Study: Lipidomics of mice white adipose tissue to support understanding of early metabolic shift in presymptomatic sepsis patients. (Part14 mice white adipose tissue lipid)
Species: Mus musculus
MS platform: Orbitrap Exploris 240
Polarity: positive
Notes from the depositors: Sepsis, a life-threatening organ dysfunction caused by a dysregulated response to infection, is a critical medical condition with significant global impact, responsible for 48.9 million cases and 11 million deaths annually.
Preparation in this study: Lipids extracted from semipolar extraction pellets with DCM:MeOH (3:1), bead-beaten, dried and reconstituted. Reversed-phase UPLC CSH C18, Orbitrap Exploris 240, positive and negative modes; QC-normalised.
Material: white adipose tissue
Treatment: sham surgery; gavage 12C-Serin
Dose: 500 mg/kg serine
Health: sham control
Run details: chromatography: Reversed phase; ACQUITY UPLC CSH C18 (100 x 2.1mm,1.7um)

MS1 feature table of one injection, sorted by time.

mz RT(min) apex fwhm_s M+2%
528.426 3.22 5.8e5 3 -
642.174 3.23 4.9e6 3 -
579.106 3.23 2.9e6 7 39
597.154 3.23 1.0e6 4 -
571.428 3.23 8.0e5 3 -
856.209 3.23 5.3e5 8 -
564.251 3.24 3.6e6 4 44
656.190 3.24 1.5e6 4 -
341.019 3.24 9.7e5 5 -
527.160 3.24 8.6e5 3 -
635.129 3.25 4.4e6 4 46
359.028 3.25 4.1e6 4 13
203.086 3.25 1.7e6 5 -
446.080 3.25 1.3e6 3 -
543.133 3.25 1.3e6 3 -
281.053 3.25 1.2e6 6 -
536.219 3.25 9.5e5 3 -
462.147 3.25 8.2e5 3 -
563.074 3.25 6.7e5 6 -
207.034 3.25 6.0e5 4 -
300.144 3.25 5.7e5 11 -
227.452 3.25 5.6e5 5 -
658.203 3.26 8.0e6 3 50
686.235 3.26 3.5e6 4 -
672.217 3.26 2.9e6 3 40
687.237 3.26 2.6e6 3 -
651.101 3.26 2.1e6 3 -
653.099 3.26 9.1e5 3 -
854.209 3.26 7.1e5 6 -
475.004 3.26 6.8e5 3 -
360.363 3.26 6.4e5 40 -
537.149 3.27 5.2e6 5 -
595.133 3.27 3.8e6 4 -
582.208 3.27 3.5e6 5 32
523.096 3.27 3.3e6 3 40
575.105 3.27 2.4e6 5 42
413.266 3.27 7.2e5 4 -
415.037 3.28 4.8e6 4 20
391.284 3.28 3.2e6 4 -
464.374 3.28 1.8e6 4 -
